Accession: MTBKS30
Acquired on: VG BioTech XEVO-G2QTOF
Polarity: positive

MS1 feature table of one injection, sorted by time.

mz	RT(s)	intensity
171.994	163	3.4e2
266.155	163	7.1e2
448.189	163	6.2e2
141.959	163	4.0e2
169.050	163	3.3e2
448.194	164	5.0e2
251.138	164	3.2e2
110.020	164	5.3e2
355.110	164	3.6e2
660.163	165	3.3e2
691.200	165	4.4e2
141.956	165	4.1e2
171.992	165	3.4e2
111.020	165	5.2e2
517.128	165	4.8e2
710.191	165	6.2e2
307.169	165	5.3e2
287.120	165	6.2e2
707.182	165	4.5e2
660.175	165	4.2e2
517.144	165	4.2e2
808.114	166	4.2e2
515.116	166	2.9e2
169.978	166	5.4e2
691.190	166	4.7e2
154.987	166	3.0e2
726.232	166	2.8e2
707.196	166	3.2e2
517.135	166	5.4e2
355.107	166	3.4e2
710.188	166	3.5e2
660.176	167	4.8e2
265.154	167	4.1e2
113.961	167	3.0e2
660.159	167	3.2e2
206.101	168	6.2e2
146.060	168	4.6e2
159.089	168	2.8e2
710.193	169	3.6e2
169.980	169	3.2e2
660.177	169	3.5e2
707.178	170	4.4e2
182.984	170	3.7e2
189.068	170	3.5e2
141.955	170	4.1e2
190.085	170	5.2e2
169.977	170	5.0e2
171.992	170	3.6e2
110.021	171	4.7e2
726.217	171	3.8e2
179.033	171	4.5e2
660.172	171	3.1e2
517.129	171	5.3e2
242.142	171	3.1e2
355.104	172	6.7e2
708.181	172	4.2e2
171.992	172	3.3e2
692.189	172	4.6e2
748.162	172	3.0e2
660.163	172	3.0e2
517.135	172	4.8e2
726.226	172	3.8e2
295.061	172	3.8e2
516.120	173	4.3e2
711.220	173	3.5e2
171.994	173	3.1e2
705.168	173	6.1e2
447.116	173	5.3e2
747.154	173	3.5e2
723.172	173	3.4e2
487.126	173	3.4e2
723.187	173	2.9e2
177.054	173	7.2e2
736.160	173	2.8e2
711.201	173	6.4e2
111.019	173	4.4e2
692.187	174	4.8e2
705.158	174	4.6e2
447.109	174	4.9e2
182.985	174	4.6e2
190.085	174	3.5e2
128.947	174	3.2e2
487.129	174	3.0e2
295.060	174	4.9e2
707.164	174	4.9e2
691.169	174	5.9e2
487.116	174	4.2e2
710.222	175	4.4e2
130.159	175	2.8e2
141.959	175	4.1e2
202.950	175	3.0e2
773.199	176	3.2e2
773.219	177	5.3e2
774.209	177	3.6e2
629.156	177	2.8e2
707.197	177	3.1e2
128.949	177	4.4e2
186.956	178	5.1e2
353.085	178	5.6e2
181.052	178	3.2e2
179.033	178	2.8e2
709.211	178	4.3e2
354.092	179	2.8e2
709.187	179	6.3e2
111.020	179	4.6e2
169.977	179	4.4e2
141.956	179	3.2e2
182.989	179	3.5e2
595.168	179	4.4e2
709.201	180	6.9e2
202.947	180	2.7e2
186.956	180	5.0e2
171.992	180	3.5e2
595.173	180	3.2e2
261.130	180	3.4e2
130.159	181	6.1e2
182.984	181	4.0e2
365.138	181	3.0e2
261.126	182	5.0e2
182.986	182	4.0e2
169.978	182	3.6e2
347.127	182	3.2e2
153.127	182	3.9e2
354.095	182	6.3e2
111.020	182	4.0e2
454.017	183	5.3e2
449.041	183	3.8e2
762.121	183	4.6e2
374.075	183	4.4e2
498.004	183	4.1e2
270.007	183	3.8e2
560.606	183	5.8e2
270.000	183	4.3e2
1116.218	183	7.3e2
762.092	183	5.8e2
544.135	183	3.6e2
728.187	183	2.9e2
762.105	183	7.5e2
175.150	183	4.0e2
601.069	183	3.1e2
551.624	183	3.9e2
175.143	183	3.7e2
737.158	183	2.9e2
731.179	183	3.3e2
601.090	184	5.0e2
913.694	184	3.9e2
175.147	184	6.6e2
561.610	184	4.1e2
1118.216	184	4.1e2
709.180	184	2.8e2
1115.211	184	3.0e2
395.056	184	5.1e2
139.038	184	3.2e2
708.183	184	3.0e2
709.205	184	2.8e2
728.671	184	6.2e2
1118.229	184	5.3e2
377.085	184	4.1e2
737.170	184	5.1e2
323.057	184	3.6e2
735.154	185	4.7e2
135.044	185	6.9e2
1118.194	185	5.1e2
543.130	185	6.9e2
913.706	185	6.8e2
454.023	185	3.2e2
1090.748	185	2.8e2
288.016	185	3.5e2
141.957	185	3.4e2
395.047	185	3.3e2
552.125	185	2.9e2
1114.190	185	2.8e2
1061.272	185	2.7e2
762.102	185	7.2e2
1115.200	185	4.1e2
708.194	185	3.1e2
182.984	185	3.1e2
735.654	185	2.8e2
515.112	185	5.8e2
914.208	185	5.8e2
764.123	185	4.3e2
358.114	185	3.3e2
551.622	185	6.0e2
395.062	185	5.1e2
543.635	185	4.6e2
913.689	186	5.5e2
358.109	186	4.0e2
731.175	186	3.4e2
395.051	186	5.5e2
762.122	186	5.5e2
1267.290	186	2.9e2
728.679	186	4.0e2
543.135	186	5.8e2
601.074	186	5.6e2
175.151	186	4.2e2
1114.177	186	3.4e2
737.166	186	3.3e2
327.203	186	3.2e2
111.043	186	2.9e2
135.046	186	2.9e2
543.623	186	2.7e2
558.115	186	6.3e2
158.961	186	4.1e2
602.087	186	2.8e2
270.005	186	7.2e2
355.059	186	3.8e2
498.014	186	3.0e2
561.113	187	6.0e2
1118.209	187	3.7e2
158.959	187	5.1e2
454.011	187	4.1e2
737.157	187	3.5e2
475.263	187	3.7e2
1117.185	187	3.0e2
543.137	187	5.3e2
378.211	187	3.1e2
171.101	187	5.2e2
473.254	187	6.4e2
374.078	187	3.9e2
762.119	187	4.5e2
153.091	187	3.7e2
449.039	188	4.2e2
1117.226	188	2.9e2
141.960	189	3.1e2
182.981	189	2.8e2
365.064	189	4.2e2
344.136	189	4.2e2
454.016	189	4.2e2
326.215	190	2.9e2
400.165	190	3.6e2
171.994	191	3.2e2
169.978	191	4.1e2
165.044	191	3.1e2
270.007	192	2.7e2
169.975	192	3.4e2
182.983	192	3.0e2
474.173	192	4.4e2
128.951	192	3.7e2
709.201	192	4.0e2
219.105	192	4.3e2
141.957	192	2.9e2
354.091	193	4.2e2
171.992	193	3.0e2
393.056	193	6.5e2
182.986	193	4.1e2
474.166	193	3.1e2
474.251	193	2.8e2
186.955	193	4.6e2
169.977	194	4.6e2
127.073	194	3.3e2
473.249	195	6.2e2
441.123	195	3.1e2
356.104	195	3.8e2
420.188	196	7.0e2
456.072	196	2.9e2
448.219	196	2.8e2
295.105	197	3.7e2
128.949	197	5.4e2
478.650	197	3.1e2
158.004	197	2.9e2
354.095	197	3.5e2
177.056	197	2.9e2
405.171	197	3.4e2
182.984	197	2.9e2
472.246	198	6.7e2
141.957	198	3.1e2
147.044	198	5.4e2
393.059	198	3.4e2
424.181	198	2.8e2
478.151	198	6.0e2
128.951	198	5.3e2
202.951	198	3.3e2
294.121	198	3.0e2
165.054	198	3.0e2
393.056	199	3.4e2
110.020	199	5.8e2
127.074	199	3.3e2
186.956	199	5.2e2
291.178	199	5.1e2
182.983	199	3.0e2
171.994	199	3.4e2
171.990	199	3.0e2
478.159	199	3.0e2
111.019	200	4.3e2
147.044	200	2.9e2
474.175	200	4.9e2
225.075	200	2.8e2
207.066	200	6.4e2
395.068	200	3.7e2
393.055	201	3.6e2
474.177	201	5.6e2
186.953	201	3.7e2
291.178	201	5.6e2
171.993	201	3.9e2
193.074	202	4.3e2
128.949	202	3.6e2
128.952	202	3.5e2
377.084	202	3.7e2
374.073	202	3.1e2
551.130	203	4.0e2
450.030	203	3.3e2
270.006	203	3.1e2
559.116	203	6.4e2
560.112	203	3.8e2
763.109	203	5.5e2
374.067	203	4.9e2
760.079	203	4.6e2
450.056	203	3.1e2
186.957	203	3.1e2
288.016	203	3.0e2
1117.213	203	2.9e2
761.109	203	5.5e2
1114.192	203	3.8e2
470.152	203	6.0e2
147.065	203	2.8e2
559.605	203	5.8e2
129.054	203	5.6e2
450.041	203	4.2e2
601.082	203	4.0e2
408.002	203	3.7e2
409.022	203	3.3e2
763.127	203	5.5e2
551.121	203	5.1e2
145.028	204	4.8e2
111.043	204	3.8e2
288.020	204	3.0e2
217.540	204	3.5e2
394.060	204	5.4e2
209.152	204	3.8e2
139.038	204	6.8e2
647.208	204	2.8e2
408.012	204	5.7e2
371.115	204	4.1e2
450.020	204	3.0e2
1117.199	204	2.8e2
288.016	204	3.6e2
195.026	205	2.8e2
377.092	205	2.9e2
399.143	205	3.7e2
392.042	205	3.7e2
470.158	205	3.9e2
270.007	205	3.6e2
209.155	205	4.0e2
400.171	205	2.9e2
398.150	205	4.3e2
400.151	205	3.6e2
398.137	205	6.6e2
157.046	206	3.9e2
392.045	206	3.7e2
175.074	206	2.8e2
342.135	206	5.4e2
470.151	206	3.1e2
181.052	206	3.1e2
193.073	206	4.6e2
175.076	206	3.7e2
391.036	207	4.6e2
195.065	207	4.8e2
182.986	207	3.5e2
342.140	207	3.2e2
449.046	207	4.3e2
169.980	207	2.9e2
177.056	207	6.5e2
130.967	207	5.7e2
128.954	207	3.5e2
113.062	207	3.5e2
181.052	207	3.1e2
147.118	208	2.8e2
426.163	208	2.7e2
161.132	208	5.6e2
432.256	208	5.6e2
169.977	208	4.2e2
165.125	208	4.0e2
177.052	208	3.7e2
179.036	208	4.4e2
95.084	208	3.5e2
182.983	208	2.8e2
430.232	208	4.8e2
440.116	208	3.3e2
123.081	209	3.4e2
135.116	209	6.5e2
163.110	209	5.6e2
171.992	209	3.2e2
177.056	209	2.8e2
215.074	209	3.7e2
595.161	210	3.0e2
355.102	210	4.7e2
340.112	210	3.2e2
215.077	210	3.5e2
182.988	211	2.8e2
237.184	211	5.3e2
189.129	211	3.0e2
215.072	211	2.8e2
158.002	212	3.2e2
169.975	212	2.9e2
148.051	212	3.5e2
182.985	213	3.4e2
339.111	213	5.8e2
355.103	213	4.2e2
197.115	213	2.9e2
171.992	213	3.3e2
